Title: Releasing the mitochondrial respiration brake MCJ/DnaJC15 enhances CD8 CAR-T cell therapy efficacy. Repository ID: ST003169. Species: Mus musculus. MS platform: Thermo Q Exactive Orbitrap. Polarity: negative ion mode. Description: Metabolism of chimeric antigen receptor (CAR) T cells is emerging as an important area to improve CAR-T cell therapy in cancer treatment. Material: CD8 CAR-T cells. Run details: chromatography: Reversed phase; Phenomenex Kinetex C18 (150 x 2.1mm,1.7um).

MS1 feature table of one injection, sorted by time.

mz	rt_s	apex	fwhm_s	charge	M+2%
742.539	225	1.9e5	3	-	-
280.059	225	1.9e5	1	-	-
124.007	225	1.8e5	2	-	-
116.035	225	1.6e5	2	-	-
154.966	225	1.6e5	2	-	-
185.082	225	1.5e5	4	-	-
546.320	225	1.5e5	2	-	-
700.529	225	1.5e5	3	-	-
796.514	225	1.4e5	3	-	-
181.014	225	1.4e5	2	-	-
683.475	225	1.3e5	2	-	-
766.539	225	1.3e5	3	1	-
243.124	225	1.1e5	5	-	-
480.310	225	1.1e5	3	-	-
203.056	225	1.1e5	4	-	-
716.524	225	1.1e5	3	1	-
145.087	225	1.1e5	4	-	-
222.121	225	1.1e5	10	-	-
92.726	225	1.0e5	2	-	-
378.294	225	9.3e4	7	-	-
714.508	225	9.2e4	4	-	-
818.535	225	9.1e4	2	-	-
178.039	225	9.0e4	2	-	-
152.986	225	8.8e4	1	-	-
854.518	225	8.6e4	2	-	-
784.514	225	8.6e4	2	-	-
133.051	225	8.4e4	3	-	-
366.096	225	8.3e4	1	-	-
199.098	225	8.0e4	7	-	-
614.347	225	7.8e4	4	-	-
830.519	225	7.8e4	4	-	-
229.072	225	7.6e4	5	-	-
576.331	225	7.4e4	4	-	-
452.278	225	6.8e4	5	-	-
528.310	225	6.8e4	3	-	-
253.217	225	6.0e4	12	-	-
315.145	225	5.3e4	6	-	-
287.114	225	5.2e4	6	-	-
121.030	225	5.7e5	2	-	-
802.561	225	4.3e5	3	1	-
780.519	225	3.9e5	2	1	-
298.070	225	3.1e5	2	-	-
804.577	225	3.1e5	3	1	-
844.608	225	2.9e5	2	1	-
478.294	225	2.2e5	3	-	-
401.130	225	1.9e5	2	-	-
772.518	225	1.7e5	5	-	-
830.592	225	1.7e5	3	1	-
340.117	225	1.7e5	2	-	-
521.387	225	1.5e5	4	-	-
792.533	225	1.4e5	3	-	-
880.555	225	1.3e5	3	-	-
737.537	225	1.2e5	2	-	-
912.562	225	1.1e5	2	-	-
588.331	225	1.1e5	4	-	-
724.530	225	1.1e5	2	-	-
778.560	225	1.0e5	3	-	-
828.576	225	9.5e4	3	1	-
880.512	225	9.4e4	4	-	-
211.127	225	9.1e4	4	-	-
826.560	225	8.9e4	3	-	-
842.483	225	8.7e4	2	-	-
159.103	225	8.5e4	4	-	-
868.535	225	7.4e4	4	1	-
277.129	225	7.1e4	5	-	-
590.347	225	7.0e4	3	-	-
842.517	225	6.8e4	1	-	-
261.134	225	6.7e4	4	-	-
604.362	225	6.4e4	4	-	-
354.096	225	5.9e4	1	-	-
857.675	225	5.6e4	2	-	-
916.555	225	5.0e4	2	-	-
864.561	226	6.2e5	2	1	14
761.582	226	4.9e5	3	1	14
904.556	226	4.7e5	2	1	18
818.592	226	4.6e5	2	1	16
377.086	226	3.7e5	2	-	-
747.566	226	3.2e5	3	1	-
890.540	226	2.7e5	3	1	-
888.561	226	2.4e5	3	1	-
882.550	226	2.3e5	3	1	-
341.109	226	2.2e5	2	-	-
842.592	226	2.1e5	2	1	-
387.115	226	2.1e5	2	-	-
160.936	226	2.1e5	4	-	-
694.430	226	2.0e5	5	1	-
846.550	226	2.0e5	3	1	-
832.535	226	1.9e5	2	1	-
624.352	226	1.8e5	6	-	-
874.545	226	1.8e5	2	1	-
914.577	226	1.7e5	2	1	-
858.550	226	1.6e5	3	1	-
840.576	226	1.5e5	3	1	-
918.571	226	1.5e5	3	-	-
790.561	226	1.5e5	3	1	-
900.561	226	1.4e5	2	-	-
872.526	226	1.1e5	3	1	-
930.571	226	1.1e5	2	-	-
521.397	226	1.0e5	4	-	-
870.515	226	9.6e4	3	-	-
379.083	226	9.4e4	2	-	-
856.535	226	9.2e4	3	-	-
800.582	226	8.4e4	4	-	-
936.546	226	8.3e4	2	-	-
928.556	226	8.3e4	2	-	-
840.516	226	8.0e4	6	-	-
516.273	226	7.9e4	2	-	-
776.472	226	7.7e4	4	-	-
868.607	226	7.5e4	2	-	-
352.202	226	7.4e4	2	-	-
789.613	226	6.7e4	2	-	-
762.456	226	6.6e4	5	-	-
720.445	226	6.4e4	7	-	-
646.373	226	6.2e4	8	-	-
205.110	226	6.1e4	4	-	-
562.315	226	5.9e4	3	-	-
566.347	226	5.6e4	5	-	-
578.347	226	3.9e5	6	1	-
896.566	226	3.7e5	2	1	18
680.415	226	3.6e5	5	1	-
850.545	226	3.4e5	3	1	-
666.399	226	2.3e5	5	1	-
564.331	226	2.3e5	5	1	-
932.587	226	2.3e5	2	1	-
872.566	226	2.2e5	3	1	-
708.446	226	2.2e5	5	1	-
694.394	226	2.0e5	6	1	-
870.550	226	1.9e5	3	1	-
708.410	226	1.7e5	7	1	-
792.577	226	1.5e5	3	-	-
602.347	226	1.5e5	5	-	-
312.086	226	1.5e5	1	-	-
580.362	226	1.3e5	6	-	-
776.436	226	1.0e5	6	1	-
736.441	226	8.2e4	2	-	-
722.462	226	7.8e4	3	-	-
748.441	226	7.8e4	5	-	-
724.405	226	7.5e4	6	-	-
866.539	226	7.0e4	2	-	-
652.383	226	5.3e5	6	1	-
638.368	226	4.8e5	6	1	-
720.410	226	1.5e5	6	1	-
736.477	226	8.5e4	3	-	-
478.390	226	8.4e4	2	-	-
844.535	226	7.8e4	2	-	-
698.389	226	7.2e4	4	-	-
233.007	226	5.8e4	1	-	-
187.098	226	5.2e5	3	-	-
173.082	226	2.8e5	4	-	-
656.378	226	7.5e4	5	-	-
431.229	226	5.7e4	2	-	-
225.186	226	5.2e4	3	-	-
100.934	227	1.4e5	6	-	-
112.986	227	6.0e5	2	-	-
145.051	227	3.6e5	2	-	-
174.002	227	2.5e5	1	-	-
285.083	227	2.3e5	6	-	-
419.320	227	9.1e4	1	-	-
156.991	227	8.7e4	2	-	-
102.957	227	6.7e4	2	-	-
171.028	227	6.5e4	2	-	-
164.083	227	5.8e4	2	-	-
301.166	227	5.0e4	2	-	-
203.092	227	2.5e5	3	-	-
219.087	227	2.1e5	4	-	-
146.966	227	1.3e5	2	-	-
119.035	227	1.2e5	15	-	-
201.113	227	1.1e5	2	-	-
223.020	227	1.1e5	3	-	-
315.181	227	1.1e5	2	-	-
229.145	227	1.1e5	2	-	-
215.129	227	7.6e4	4	-	-
257.139	227	7.4e4	10	-	-
161.082	227	6.7e4	2	-	-
209.004	227	5.3e4	1	-	-
171.103	228	3.7e5	2	-	-
343.213	228	1.2e5	1	-	-
185.118	228	1.2e5	2	-	-
75.009	228	1.2e5	3	-	-
243.160	228	1.1e5	1	-	-
242.176	228	1.1e5	1	-	-
173.118	228	9.3e4	6	-	-
187.134	228	8.3e4	1	-	-
601.323	228	7.6e4	1	-	-
245.139	228	5.7e4	6	-	-
183.103	228	4.9e4	5	-	-
277.145	228	2.4e5	1	-	-
486.380	228	1.7e5	5	-	-
265.148	228	1.1e5	1	-	-
228.125	228	9.7e4	4	-	-
271.192	228	8.2e4	1	-	-
199.134	228	7.4e4	2	-	-
241.145	228	6.9e4	2	-	-
215.165	228	6.8e4	1	-	-
219.124	228	5.8e4	3	-	-
305.174	228	5.8e4	2	-	-
726.419	228	5.2e4	5	-	-
239.115	228	5.7e5	2	1	-
238.892	228	3.8e5	2	-	-
122.072	228	2.7e5	3	-	-
311.169	228	1.2e5	2	-	-
205.072	228	1.0e5	5	-	-
608.322	228	1.0e5	3	-	-
285.207	228	9.1e4	1	-	-
454.318	228	7.7e4	2	-	-
436.283	228	5.5e4	5	-	-
129.092	228	5.1e4	5	-	-
662.368	228	2.2e5	2	1	-
213.150	228	1.5e5	1	-	-
648.352	228	1.3e5	3	1	-
692.379	228	8.7e4	4	-	-
718.394	228	8.2e4	3	1	-
313.239	228	7.3e4	2	-	-
88.040	228	6.9e4	2	-	-
664.347	228	6.3e4	4	-	-
710.389	228	6.1e4	6	-	-
704.378	228	6.1e4	5	-	-
339.040	228	5.9e4	1	-	-
227.165	228	5.1e4	2	-	-
738.385	228	5.0e4	1	-	-
118.942	228	4.9e4	3	-	-
103.004	229	2.6e5	3	-	-
158.925	229	2.2e5	3	-	-
706.394	229	1.3e5	6	1	-
636.352	229	1.2e5	2	1	-
622.336	229	1.2e5	3	1	-
318.858	229	1.2e5	3	-	-
251.202	229	1.1e5	4	-	-
666.363	229	1.1e5	3	1	-
708.374	229	1.1e5	2	-	-
762.420	229	8.9e4	6	1	-
736.405	229	8.7e4	5	1	-
143.108	229	8.2e4	5	-	-
243.197	229	7.9e4	1	-	-
688.383	229	7.8e4	4	-	-
696.410	229	7.3e4	5	1	-
592.326	229	6.9e4	6	-	-
98.956	229	6.4e4	5	-	-
734.389	229	6.0e4	5	-	-
325.184	229	6.0e4	3	-	-
726.383	229	5.5e4	1	-	-
225.099	229	5.4e4	2	-	-
570.807	229	5.3e4	1	-	-
694.358	229	5.2e4	2	-	-
157.123	229	2.9e5	2	-	-
650.368	229	2.6e5	2	1	-
714.381	229	2.3e5	2	2	-
132.900	229	1.9e5	4	-	-
722.389	229	1.6e5	2	1	-
680.378	229	1.4e5	5	1	-
704.415	229	1.0e5	7	1	-
582.378	229	7.0e4	6	-	-
624.316	229	6.6e4	3	-	-
241.181	229	6.0e4	1	-	-
732.409	229	5.8e4	4	-	-
746.426	229	5.6e4	4	-	-
648.389	229	5.0e4	6	-	-
135.895	229	4.3e5	4	-	-
257.176	229	2.9e5	1	-	-
554.347	229	2.3e5	6	1	-
130.087	229	1.9e5	3	-	-
678.399	229	1.8e5	6	-	-
524.278	229	1.7e5	4	1	-
692.415	229	1.0e5	4	1	-
734.425	229	8.7e4	7	-	-
638.332	229	8.3e4	3	-	-
116.072	229	6.8e4	3	-	-
606.342	229	6.7e4	3	-	-
718.430	229	6.1e4	3	-	-
664.383	229	4.5e5	2	1	-
682.394	229	2.9e5	2	1	-
668.379	229	1.7e5	3	1	-
351.231	229	1.5e5	1	-	-
137.892	229	1.4e5	4	-	-
540.331	229	1.2e5	6	-	-
676.383	229	9.2e4	4	-	-
622.373	229	9.0e4	5	-	-
461.227	229	8.9e4	2	-	-
346.056	229	8.8e4	5	-	-
189.040	229	8.7e4	4	-	-
706.430	229	8.5e4	5	-	-
181.014	229	7.8e4	6	-	-
657.840	229	6.3e4	2	-	-
710.426	229	6.2e4	4	-	-
175.025	229	5.8e4	4	-	-
632.357	229	5.8e4	3	-	-
552.294	229	5.8e4	2	-	-
129.019	229	5.8e4	11	-	-
133.014	230	3.2e5	6	-	-
171.139	230	2.2e5	2	-	-
164.072	230	1.2e5	3	-	-
173.009	230	9.0e4	9	-	-
580.326	230	8.8e4	5	1	-
255.197	230	6.2e4	1	-	-
635.377	230	5.4e4	5	-	-
874.509	230	5.0e4	4	-	-
271.228	230	1.5e5	3	-	-
664.420	230	1.5e5	5	1	-
147.030	230	1.1e5	8	-	-
566.310	230	6.9e4	2	-	-
679.402	230	6.5e4	6	-	-
758.425	230	4.9e4	6	-	-
594.342	230	6.2e5	4	1	5
500.278	230	1.7e5	5	-	-
690.399	230	1.2e5	4	1	-
130.931	230	6.4e4	7	-	-
654.363	230	6.2e4	6	-	-
527.971	231	1.2e5	10	-	-
620.357	231	9.1e4	5	-	-
185.155	231	7.0e4	4	-	-
78.959	231	5.8e5	2	-	-
299.099	231	2.9e5	20	-	-
269.212	231	1.2e5	4	-	-
702.399	231	9.8e4	9	-	-
402.995	231	9.2e4	8	-	-
442.017	231	7.9e4	9	-	-
67.595	231	5.5e4	2	-	-
198.897	231	1.9e5	4	-	-
482.961	231	1.3e5	8	-	-
111.009	231	1.1e5	9	-	-
501.282	231	5.5e4	3	-	-
241.075	231	5.4e4	14	-	-
403.556	231	5.1e4	5	-	-
200.893	231	3.3e5	4	-	-
88.988	231	2.5e5	8	-	-
634.373	231	1.4e5	6	-	-
156.997	231	5.6e4	5	-	-
98.972	232	3.8e5	4	-	-
178.945	232	3.5e5	3	-	-
122.970	232	3.1e5	3	-	-
238.912	232	1.6e5	3	-	-
278.870	232	1.6e5	3	1	-
277.874	232	1.4e5	3	-	-
176.949	232	1.1e5	4	-	-
180.941	232	1.0e5	3	-	-
184.986	232	9.3e4	7	-	-
427.026	232	8.3e4	8	-	-
236.916	232	7.9e4	2	-	-
318.885	232	7.8e4	3	-	-
158.993	232	5.5e4	4	-	-
201.893	232	5.0e4	4	-	-
636.389	232	1.9e5	6	1	-
686.404	232	9.3e4	9	1	-
240.077	232	9.3e4	13	-	-
240.908	232	8.6e4	4	-	-
354.852	232	8.3e4	5	-	-
356.847	232	5.3e4	5	-	-
199.170	232	1.1e5	3	-	-
521.984	232	7.9e4	8	-	-
82.954	232	7.4e4	11	-	-
254.900	232	5.2e4	6	-	-
258.917	232	8.0e4	8	-	-
102.976	232	6.6e4	9	-	-
603.966	232	5.7e4	5	-	-
138.971	232	5.3e4	11	-	-
242.080	233	1.4e5	5	-	-
506.993	233	1.5e5	10	-	-
320.880	233	5.5e4	3	-	-
352.856	233	5.2e4	4	-	-
194.947	233	5.8e5	6	-	-
168.043	233	1.3e5	6	-	-
625.948	233	9.5e4	8	-	-
292.923	233	8.0e4	4	-	-
284.911	233	7.8e4	6	-	-
140.012	234	1.2e5	9	-	-
280.036	234	4.9e4	5	-	-
114.936	234	2.4e5	11	-	-
254.913	234	1.0e5	6	1	-
178.884	234	4.5e5	6	-	-
197.895	234	3.7e5	7	-	-
314.905	234	1.9e5	9	-	-
338.989	234	1.7e5	12	-	-
213.186	234	5.4e4	10	-	-
414.859	234	5.4e4	6	-	-
194.901	234	1.7e5	7	-	-
194.937	234	9.9e4	6	-	-
198.893	234	9.7e4	5	-	-
434.864	234	8.3e4	7	-	-
176.936	235	5.3e5	9	-	-
155.002	235	4.0e5	22	-	-
412.882	235	9.6e4	6	-	-
275.872	235	9.5e4	6	-	-
316.854	235	8.3e4	12	-	-
329.270	235	5.2e4	6	-	-
198.918	235	1.3e5	11	-	-
294.826	235	6.8e4	8	-	-
352.850	235	5.3e4	6	-	-
117.929	235	4.1e5	6	-	-
174.947	235	2.7e5	11	-	-
336.888	235	1.6e5	10	-	-
180.946	235	7.9e4	9	-	-
296.820	235	4.9e5	7	1	8
274.872	236	5.1e5	7	-	-
221.025	236	3.5e5	15	1	-
219.893	236	1.7e5	14	-	-
161.100	236	1.1e5	14	-	-
154.928	236	5.5e4	15	-	-
216.928	236	2.5e5	12	-	-
274.879	236	6.4e4	13	-	-
259.876	236	1.3e5	16	-	-
